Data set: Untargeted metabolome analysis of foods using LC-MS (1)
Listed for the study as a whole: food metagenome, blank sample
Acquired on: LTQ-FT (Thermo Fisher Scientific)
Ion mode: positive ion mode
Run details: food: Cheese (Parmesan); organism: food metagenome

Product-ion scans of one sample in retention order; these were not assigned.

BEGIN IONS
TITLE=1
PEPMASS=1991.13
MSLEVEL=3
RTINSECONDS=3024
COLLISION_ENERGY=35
1976.725 100
1888.660 55
1973.722 53
1845.826 33
1949.484 32
1960.146 28
1930.844 26
1985.393 25
1912.831 24
1962.630 22
1970.884 21
1983.400 20
1927.966 19
1975.864 17
1974.583 16
1964.294 16
1936.724 15
1966.291 13
1859.786 13
1948.140 12
1957.582 11
1916.648 10
1960.942 10
1977.877 9
1886.005 9
1895.466 8
1959.215 8
1945.678 7
1817.600 7
1841.734 7
1968.051 7
1989.125 7
1914.045 7
1955.571 7
1842.930 6
1965.402 6
END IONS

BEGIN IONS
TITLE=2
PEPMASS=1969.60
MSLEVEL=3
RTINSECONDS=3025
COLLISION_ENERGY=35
1966.586 100
1956.122 86
1928.868 83
1931.431 69
1957.057 63
1960.924 54
1950.642 54
1965.546 34
1913.267 34
1842.809 27
1944.598 24
1861.291 20
1876.266 18
1955.030 16
1858.169 16
1962.393 15
1937.411 15
1924.578 14
1919.461 13
1862.887 13
1953.411 13
1958.482 12
1934.169 12
1949.380 11
1917.670 11
1877.171 10
1923.473 9
1861.970 9
1964.147 9
1947.031 8
1797.832 8
1920.790 8
1889.277 7
1939.812 7
1930.180 6
1916.523 5
END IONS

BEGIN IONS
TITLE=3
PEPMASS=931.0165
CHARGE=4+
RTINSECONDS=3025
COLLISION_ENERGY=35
901.947 100
1164.594 62
1094.535 31
1989.323 24
1997.721 18
857.656 13
994.171 13
1994.949 12
1229.369 12
876.548 10
1314.774 9
1131.048 7
1066.861 7
1285.604 7
1286.268 7
873.512 6
1202.201 6
1002.655 6
1954.490 6
1957.381 6
1314.122 6
1151.811 6
1980.081 6
1996.516 5
1131.874 5
859.219 5
902.762 4
894.930 4
1969.347 4
864.448 4
1886.873 4
1412.531 4
1095.659 4
898.608 4
548.081 3
1959.310 3
END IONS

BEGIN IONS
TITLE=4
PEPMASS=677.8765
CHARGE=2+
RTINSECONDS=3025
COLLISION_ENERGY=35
1057.592 100
880.628 36
603.397 20
1205.703 15
475.346 15
752.449 12
298.157 11
716.396 6
639.519 6
1106.519 5
253.142 4
908.456 3
END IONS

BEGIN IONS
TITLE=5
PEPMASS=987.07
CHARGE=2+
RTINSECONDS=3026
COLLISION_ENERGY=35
1145.654 100
827.505 84
1727.884 28
1046.693 13
926.576 10
1887.743 10
1956.852 6
1903.473 5
583.432 5
1959.232 5
1127.650 4
1966.449 4
1940.462 4
855.852 3
1953.174 3
1221.676 3
1970.243 3
1896.907 3
1924.139 3
864.463 3
1912.108 2
1968.235 2
1961.716 2
END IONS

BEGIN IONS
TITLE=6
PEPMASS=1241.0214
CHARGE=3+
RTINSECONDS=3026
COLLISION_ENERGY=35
1131.455 100
1286.076 96
1642.130 92
1412.940 68
1981.960 66
1164.976 66
1641.327 64
1490.756 63
1491.475 61
1202.576 58
1979.548 51
1314.610 48
1132.257 47
1151.833 39
1286.904 39
1152.848 38
1461.003 35
1184.970 32
1997.853 31
1986.212 29
1094.824 28
1996.553 27
898.714 26
1462.005 22
1066.900 22
1958.495 22
1315.296 21
1988.391 18
1264.830 17
1221.047 15
1946.473 15
1095.795 14
1893.168 12
899.740 12
921.384 12
742.439 11
END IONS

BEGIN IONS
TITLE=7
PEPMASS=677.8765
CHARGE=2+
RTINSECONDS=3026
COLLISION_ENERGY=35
1057.617 100
880.576 43
603.328 28
475.337 19
1205.621 18
752.464 14
298.159 13
1106.640 6
639.525 6
716.288 5
1058.585 5
253.183 3
553.810 2
199.053 2
END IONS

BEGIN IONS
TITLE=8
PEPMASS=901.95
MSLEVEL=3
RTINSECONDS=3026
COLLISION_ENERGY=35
845.287 100
882.569 72
857.651 54
873.306 54
778.323 46
801.265 44
876.649 36
802.930 32
808.346 30
883.309 28
864.584 28
512.513 27
831.037 25
757.969 25
893.878 24
836.452 23
856.848 23
615.821 17
498.246 17
863.123 17
490.209 15
625.428 14
737.047 13
848.227 13
649.621 12
794.471 11
668.702 10
421.311 10
874.173 8
560.465 8
672.758 8
846.085 8
878.809 8
779.226 7
571.693 6
626.390 6
END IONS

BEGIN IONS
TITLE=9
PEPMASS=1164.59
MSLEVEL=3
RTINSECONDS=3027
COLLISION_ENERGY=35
1131.292 100
986.543 88
1046.092 70
1034.836 64
1072.087 59
1121.860 53
977.367 43
421.266 42
921.604 41
987.829 39
1077.638 39
1126.891 37
1117.006 33
896.577 32
1100.786 32
937.425 31
1128.256 29
1089.539 29
1095.880 29
1094.312 28
1137.987 27
1135.388 26
878.638 25
651.551 25
696.293 24
1122.699 22
1066.826 20
798.175 20
640.566 19
1112.853 18
1063.221 17
976.259 17
1115.902 17
1060.463 17
668.557 15
1144.309 14
END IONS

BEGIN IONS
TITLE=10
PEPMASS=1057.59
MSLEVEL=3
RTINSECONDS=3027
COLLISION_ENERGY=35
908.569 100
583.391 99
809.418 39
1040.553 15
453.211 14
455.325 14
566.445 13
342.317 13
880.581 12
472.547 11
565.405 11
890.439 10
425.166 10
475.308 10
963.546 8
427.415 7
603.329 7
797.639 6
567.464 6
791.459 6
863.491 6
537.994 6
555.409 5
1039.678 5
774.420 5
960.322 4
746.475 4
792.666 4
810.039 4
780.426 4
437.046 3
468.307 3
539.595 3
696.390 3
686.440 3
873.364 3
END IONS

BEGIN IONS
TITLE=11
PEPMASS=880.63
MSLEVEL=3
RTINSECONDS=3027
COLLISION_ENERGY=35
781.544 100
682.519 37
852.738 26
583.456 20
863.506 13
455.402 11
763.979 9
767.575 7
862.680 7
653.101 5
585.471 5
752.846 4
835.539 4
654.396 4
753.812 4
783.477 3
639.189 3
566.471 3
526.452 2
836.169 2
END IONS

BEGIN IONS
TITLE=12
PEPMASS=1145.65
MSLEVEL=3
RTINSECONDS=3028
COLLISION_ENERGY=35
1127.656 100
1032.512 24
1110.470 22
933.557 16
537.225 11
834.436 10
508.164 9
1117.929 8
1014.771 7
1083.700 7
638.498 6
850.768 6
594.319 6
1101.886 5
710.353 5
817.243 4
949.672 4
737.294 4
603.463 4
438.382 3
935.952 3
957.587 3
821.553 3
915.526 3
1030.515 3
620.694 3
692.408 3
781.381 3
395.366 3
451.103 2
1109.172 2
719.531 2
916.570 2
806.213 2
720.604 2
798.368 2
END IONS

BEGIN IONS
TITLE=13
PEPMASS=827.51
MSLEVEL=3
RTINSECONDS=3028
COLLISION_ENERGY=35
583.425 100
453.057 37
455.219 20
566.447 17
565.391 14
342.383 10
538.095 7
427.451 6
555.288 5
245.068 5
306.140 4
472.159 4
425.335 4
730.428 3
375.188 3
359.123 2
355.403 2
END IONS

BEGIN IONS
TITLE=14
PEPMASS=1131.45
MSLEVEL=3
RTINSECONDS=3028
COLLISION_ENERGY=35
1117.576 100
1046.280 95
1057.489 70
758.466 67
1040.729 66
920.095 64
939.492 57
1109.021 50
863.992 46
1099.387 42
1002.245 42
872.391 32
1082.564 32
719.310 30
976.288 30
1049.920 27
1093.340 27
905.568 26
888.647 26
481.282 25
1098.426 25
1035.404 25
947.509 24
1081.339 23
988.629 23
1034.307 22
1073.858 22
972.750 21
918.094 20
794.057 20
1067.079 19
810.433 18
922.552 17
1002.962 15
964.724 15
630.395 14
END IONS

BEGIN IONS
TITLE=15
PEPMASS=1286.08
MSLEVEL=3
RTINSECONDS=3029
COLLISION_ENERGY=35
576.961 100
888.342 76
1236.196 75
985.694 67
1204.139 64
845.128 55
1268.170 49
1140.446 48
1079.738 48
977.343 41
1227.688 41
598.656 40
1263.979 36
1157.081 30
737.003 30
858.455 27
1198.586 27
1122.998 26
976.070 23
927.696 23
1160.738 21
1241.546 21
1059.602 19
1272.314 19
488.798 17
918.317 17
551.457 16
1009.816 15
990.265 14
625.645 14
1245.137 14
1226.605 14
741.507 12
460.340 11
671.515 11
1141.188 10
END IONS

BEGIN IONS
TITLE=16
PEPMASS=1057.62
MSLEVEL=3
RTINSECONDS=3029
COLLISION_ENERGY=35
908.497 100
583.493 97
809.544 31
880.513 19
455.340 17
1039.538 16
472.540 13
566.423 12
565.386 11
453.136 11
475.243 9
1040.756 7
714.569 7
425.240 6
555.396 6
960.572 5
891.641 5
890.737 5
585.436 5
342.092 4
763.452 4
427.260 4
862.871 4
538.410 3
682.554 3
680.582 3
780.585 3
326.261 3
537.433 3
637.692 2
752.289 2
358.163 2
END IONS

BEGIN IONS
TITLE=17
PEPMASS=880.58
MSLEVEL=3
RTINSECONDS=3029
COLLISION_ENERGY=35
781.457 100
682.556 52
583.580 31
852.614 31
863.548 24
862.519 12
455.130 11
764.493 10
654.545 8
427.273 5
453.175 5
782.143 5
752.744 5
653.168 5
753.554 4
585.519 3
665.418 3
409.345 3
651.438 3
769.640 2
555.589 2
620.218 2
END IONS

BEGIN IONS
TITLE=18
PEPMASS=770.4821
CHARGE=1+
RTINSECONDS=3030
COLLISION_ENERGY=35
473.361 100
572.356 17
639.410 7
752.563 5
END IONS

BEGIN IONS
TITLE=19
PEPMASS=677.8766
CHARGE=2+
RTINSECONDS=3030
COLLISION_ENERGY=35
1057.649 100
880.574 41
603.399 26
475.359 20
1205.729 14
752.588 12
298.176 10
1106.593 7
716.420 5
639.581 5
253.143 3
553.830 2
199.077 2
END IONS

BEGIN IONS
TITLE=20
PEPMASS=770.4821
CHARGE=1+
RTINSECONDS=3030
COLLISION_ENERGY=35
473.371 100
474.417 23
572.345 16
639.448 6
573.337 5
752.445 4
376.267 2
END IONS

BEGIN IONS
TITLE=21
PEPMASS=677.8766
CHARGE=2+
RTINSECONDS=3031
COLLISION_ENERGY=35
1057.598 100
880.509 40
603.353 21
475.268 19
1205.701 16
298.146 13
752.550 10
1058.636 7
716.402 6
639.395 6
1106.579 5
253.150 3
553.810 2
604.165 2
619.354 2
END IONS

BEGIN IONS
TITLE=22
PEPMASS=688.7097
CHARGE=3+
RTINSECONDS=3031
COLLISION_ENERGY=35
645.131 100
967.293 20
889.162 17
1993.767 13
1991.252 5
617.608 5
832.571 5
573.909 4
860.155 4
1961.972 4
1983.687 4
647.425 3
925.735 3
645.952 3
END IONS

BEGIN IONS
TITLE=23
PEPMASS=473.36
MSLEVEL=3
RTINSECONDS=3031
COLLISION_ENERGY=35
376.313 100
360.347 74
342.268 37
245.141 35
279.224 27
455.382 12
217.129 9
427.376 8
195.068 4
386.306 4
358.082 3
END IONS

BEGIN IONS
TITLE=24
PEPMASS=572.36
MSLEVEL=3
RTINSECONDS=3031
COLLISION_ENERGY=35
473.312 100
376.268 34
554.471 22
441.338 20
245.096 10
413.368 3
459.391 3
217.126 2
END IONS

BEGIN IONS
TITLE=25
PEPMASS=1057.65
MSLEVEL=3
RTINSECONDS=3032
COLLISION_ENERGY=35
583.467 100
908.641 70
809.594 21
453.053 19
1039.823 18
566.434 14
880.668 14
486.272 11
960.505 11
472.450 10
425.161 8
475.186 8
554.975 8
342.266 8
585.401 8
791.595 7
811.330 7
565.449 6
890.708 6
714.703 4
305.821 4
926.576 4
891.617 4
455.390 4
846.353 4
427.243 4
603.325 3
763.696 3
357.906 3
762.318 3
408.328 3
626.019 3
437.212 3
493.508 3
537.766 3
698.294 2
END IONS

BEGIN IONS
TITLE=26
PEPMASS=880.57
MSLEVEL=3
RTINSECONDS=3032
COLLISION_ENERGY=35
781.529 100
682.553 29
863.811 28
863.196 17
852.583 16
583.492 14
654.176 10
455.344 6
763.421 6
554.052 6
835.659 5
341.554 4
472.404 4
427.242 4
752.482 4
664.623 4
764.630 3
600.285 3
565.659 3
556.085 3
753.627 3
637.689 2
585.621 2
663.159 2
557.376 2
END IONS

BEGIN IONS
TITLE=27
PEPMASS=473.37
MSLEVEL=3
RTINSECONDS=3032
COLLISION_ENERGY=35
376.283 100
360.239 63
245.063 37
342.236 30
279.140 23
455.348 13
217.158 7
427.399 7
195.007 5
386.388 3
358.260 3
END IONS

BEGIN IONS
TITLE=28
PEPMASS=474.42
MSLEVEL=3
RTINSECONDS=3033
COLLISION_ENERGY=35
377.341 100
361.270 53
376.239 32
343.302 30
245.066 28
360.328 27
280.225 27
246.024 26
456.411 21
428.409 15
279.153 14
217.079 13
218.169 7
387.416 7
342.368 7
196.095 6
359.313 3
195.154 2
314.290 2
END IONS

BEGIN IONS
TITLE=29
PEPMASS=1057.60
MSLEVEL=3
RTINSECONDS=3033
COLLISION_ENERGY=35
908.589 100
583.508 99
809.506 39
880.642 26
453.355 18
455.466 16
475.228 15
890.545 10
566.409 10
472.359 8
486.254 8
427.340 8
1039.583 7
603.129 7
763.416 7
538.539 6
425.157 6
342.354 6
1040.577 6
452.627 6
667.204 5
585.275 4
651.585 4
567.315 4
436.995 3
960.384 3
792.535 3
863.464 3
873.030 3
791.583 3
679.337 3
601.651 3
539.494 3
454.693 3
568.460 3
565.578 3
END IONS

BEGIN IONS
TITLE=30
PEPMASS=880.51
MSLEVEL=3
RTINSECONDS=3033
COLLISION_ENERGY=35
781.456 100
682.414 52
852.627 31
583.554 31
455.349 26
863.639 24
600.486 10
554.424 7
752.486 7
862.663 6
651.426 6
764.531 6
413.460 5
835.301 5
566.598 4
664.670 4
712.685 4
836.111 4
426.234 4
767.618 3
665.625 3
654.480 3
738.128 3
683.034 3
436.713 3
769.572 3
441.439 3
524.344 3
298.008 2
359.430 2
END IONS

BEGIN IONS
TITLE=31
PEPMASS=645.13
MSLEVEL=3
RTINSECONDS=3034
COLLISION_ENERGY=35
573.835 100
612.092 6
590.838 5
511.564 3
568.078 3
607.734 2
480.894 2
540.734 2
END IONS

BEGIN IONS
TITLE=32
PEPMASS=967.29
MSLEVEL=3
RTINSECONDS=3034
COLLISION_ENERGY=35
909.686 100
953.183 28
860.140 14
910.358 11
837.920 8
703.567 7
860.898 6
660.130 6
895.881 6
958.466 6
953.893 4
725.401 3
669.094 3
872.066 3
832.663 3
866.091 3
944.977 3
936.249 3
767.962 2
923.572 2
900.347 2
END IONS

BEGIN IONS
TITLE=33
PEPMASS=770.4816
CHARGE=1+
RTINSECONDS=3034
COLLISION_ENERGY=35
473.441 100
572.375 17
639.482 6
752.526 5
END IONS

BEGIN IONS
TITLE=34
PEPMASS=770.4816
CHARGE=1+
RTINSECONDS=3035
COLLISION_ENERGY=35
473.402 100
474.410 33
572.352 17
639.461 7
573.375 7
752.541 3
640.586 3
753.568 2
END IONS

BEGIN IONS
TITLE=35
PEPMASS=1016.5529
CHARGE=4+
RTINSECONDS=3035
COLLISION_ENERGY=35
1990.998 100
1994.459 50
1989.364 35
1987.872 35
1906.068 32
1965.427 31
1983.664 26
1946.031 25
1943.953 25
1999.045 23
1948.632 22
1992.032 22
1993.086 20
1959.676 19
1891.560 19
1985.762 17
1995.135 15
1997.461 14
1982.878 14
1940.165 13
1841.303 12
1982.222 11
1865.379 10
1951.138 9
1926.975 9
1996.308 9
1882.184 8
1956.096 8
1954.979 8
1907.635 7
1921.362 7
1938.422 6
1952.293 5
1927.972 5
1892.866 5
1910.892 5
END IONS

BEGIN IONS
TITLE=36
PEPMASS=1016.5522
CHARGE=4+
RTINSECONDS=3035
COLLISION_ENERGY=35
1900.886 100
1941.457 55
1927.635 50
1953.806 45
1948.527 44
1962.690 42
1998.971 39
1989.849 32
1997.294 31
1998.266 28
1925.076 28
1990.534 27
1992.875 21
1967.454 18
1980.110 18
1976.323 18
1988.375 17
1994.975 16
1976.984 13
1942.584 11
1930.990 10
1957.142 10
1961.070 10
1969.774 8
1923.880 8
1975.603 8
1922.512 8
1978.388 8
1874.325 7
1897.668 7
1999.829 7
1952.819 6
1915.256 6
1980.835 6
1959.612 6
1861.402 6
END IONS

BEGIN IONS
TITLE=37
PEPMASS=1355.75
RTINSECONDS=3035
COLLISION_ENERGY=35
1057.615 100
880.569 50
1205.690 44
1156.626 16
1058.620 8
781.514 7
583.368 5
682.485 5
908.526 4
881.640 4
1106.614 4
1336.666 3
752.529 3
1206.706 3
1007.647 3
852.602 2
END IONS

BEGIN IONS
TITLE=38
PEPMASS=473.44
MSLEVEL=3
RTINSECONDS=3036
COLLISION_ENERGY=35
376.256 100
360.289 69
245.108 35
342.189 30
279.203 25
455.429 11
427.363 8
217.124 8
195.093 6
386.230 5
263.181 3
358.133 2
END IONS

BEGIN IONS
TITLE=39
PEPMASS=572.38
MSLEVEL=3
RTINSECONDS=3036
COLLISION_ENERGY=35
473.332 100
376.383 47
441.263 25
554.410 22
245.058 8
197.105 6
217.018 4
459.286 3
END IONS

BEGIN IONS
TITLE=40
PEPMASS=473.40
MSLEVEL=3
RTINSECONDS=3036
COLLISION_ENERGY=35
376.274 100
360.273 70
245.150 41
342.253 33
279.211 27
455.395 14
217.143 11
427.397 9
377.232 9
195.006 6
361.266 5
404.239 3
386.320 3
263.259 3
246.076 2
358.223 2
END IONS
